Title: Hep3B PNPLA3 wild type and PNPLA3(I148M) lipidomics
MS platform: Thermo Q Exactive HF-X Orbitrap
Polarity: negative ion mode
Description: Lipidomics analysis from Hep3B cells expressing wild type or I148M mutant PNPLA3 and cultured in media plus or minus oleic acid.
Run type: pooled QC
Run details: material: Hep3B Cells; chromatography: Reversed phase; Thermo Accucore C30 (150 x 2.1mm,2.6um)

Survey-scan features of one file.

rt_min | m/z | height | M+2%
13.34 | 285.207 | 4.0e4 | -
13.36 | 842.534 | 1.1e5 | -
13.36 | 842.592 | 1.1e5 | -
13.36 | 822.528 | 8.2e4 | -
13.36 | 1034.554 | 7.6e4 | -
13.36 | 877.582 | 7.5e4 | -
13.36 | 873.670 | 7.1e4 | -
13.36 | 496.482 | 4.6e4 | -
13.36 | 727.601 | 4.4e4 | -
13.37 | 844.536 | 4.6e4 | -
13.39 | 1150.748 | 3.3e5 | 26
13.42 | 1353.825 | 2.4e5 | 34
13.42 | 1379.841 | 5.7e4 | -
13.45 | 1030.705 | 1.9e5 | 29
13.45 | 848.544 | 6.4e4 | -
13.48 | 904.620 | 1.2e5 | -
13.48 | 583.531 | 4.1e4 | -
13.49 | 704.524 | 2.1e5 | 11
13.51 | 655.497 | 8.0e4 | -
13.51 | 723.488 | 5.3e4 | -
13.52 | 1192.714 | 6.3e4 | -
13.52 | 1078.725 | 5.3e4 | -
13.52 | 250.965 | 4.3e4 | -
13.54 | 1066.672 | 1.6e5 | 24
13.54 | 1251.795 | 9.9e4 | 34
13.54 | 674.514 | 9.8e4 | -
13.56 | 762.566 | 3.7e5 | -
13.56 | 687.522 | 6.3e4 | -
13.57 | 915.598 | 3.4e5 | 18
13.57 | 824.543 | 2.0e5 | -
13.57 | 610.541 | 7.5e4 | -
13.57 | 941.612 | 7.0e4 | -
13.57 | 892.532 | 5.4e4 | -
13.57 | 637.505 | 5.0e4 | -
13.57 | 1022.552 | 4.8e4 | -
13.57 | 930.542 | 4.1e4 | -
13.58 | 860.547 | 2.0e5 | -
13.58 | 841.647 | 1.9e5 | -
13.58 | 568.532 | 1.8e5 | -
13.58 | 862.558 | 1.1e5 | -
13.58 | 214.498 | 7.1e4 | -
13.58 | 1554.145 | 5.2e4 | -
13.58 | 928.532 | 4.5e4 | -
13.58 | 359.071 | 4.0e4 | -
13.60 | 798.528 | 3.0e5 | -
13.60 | 874.609 | 1.2e5 | -
13.60 | 860.498 | 7.1e4 | -
13.60 | 636.519 | 5.6e4 | -
13.60 | 768.960 | 5.2e4 | -
13.62 | 763.570 | 1.7e5 | -
13.62 | 912.595 | 1.5e5 | -
13.62 | 1464.893 | 1.4e5 | 41
13.62 | 966.502 | 9.9e4 | -
13.62 | 866.517 | 8.2e4 | -
13.62 | 907.627 | 7.3e4 | -
13.62 | 1538.117 | 6.3e4 | 68
13.62 | 1501.106 | 5.7e4 | -
13.62 | 1244.750 | 5.6e4 | -
13.62 | 1529.132 | 4.5e4 | -
13.63 | 904.531 | 3.1e5 | 24
13.63 | 898.515 | 1.7e5 | -
13.63 | 882.547 | 8.8e4 | -
13.63 | 768.946 | 6.6e4 | -
13.63 | 852.516 | 6.2e4 | -
13.63 | 920.502 | 5.9e4 | -
13.63 | 774.803 | 5.4e4 | -
13.63 | 1579.162 | 4.1e4 | 100
13.65 | 789.585 | 1.8e5 | -
13.65 | 1542.145 | 7.4e4 | -
13.65 | 986.565 | 4.2e4 | -
13.65 | 1034.488 | 4.2e4 | -
13.66 | 972.519 | 1.0e5 | -
13.66 | 1004.691 | 5.2e4 | -
13.66 | 784.586 | 4.8e4 | -
13.66 | 762.384 | 4.8e4 | -
13.66 | 1040.506 | 4.7e4 | -
13.67 | 886.581 | 3.6e5 | 18
13.67 | 264.934 | 7.5e4 | -
13.67 | 950.610 | 6.9e4 | -
13.69 | 948.550 | 7.7e4 | -
13.69 | 808.575 | 6.3e4 | -
13.69 | 894.625 | 5.5e4 | -
13.69 | 288.937 | 4.8e4 | -
13.69 | 383.353 | 4.1e4 | -
13.71 | 924.595 | 2.0e5 | 17
13.71 | 903.600 | 1.1e5 | -
13.71 | 954.569 | 9.4e4 | -
13.71 | 250.965 | 5.5e4 | -
13.71 | 1022.554 | 4.7e4 | -
13.71 | 988.695 | 4.6e4 | -
13.71 | 294.953 | 4.5e4 | -
13.71 | 215.129 | 4.4e4 | -
13.72 | 681.512 | 7.6e4 | -
13.72 | 992.582 | 6.4e4 | -
13.74 | 1367.841 | 8.5e4 | 40
13.74 | 749.500 | 5.7e4 | -
13.75 | 1261.815 | 3.2e5 | 35
13.76 | 793.580 | 2.8e5 | -
13.76 | 891.681 | 5.5e4 | -
13.76 | 886.522 | 5.0e4 | -
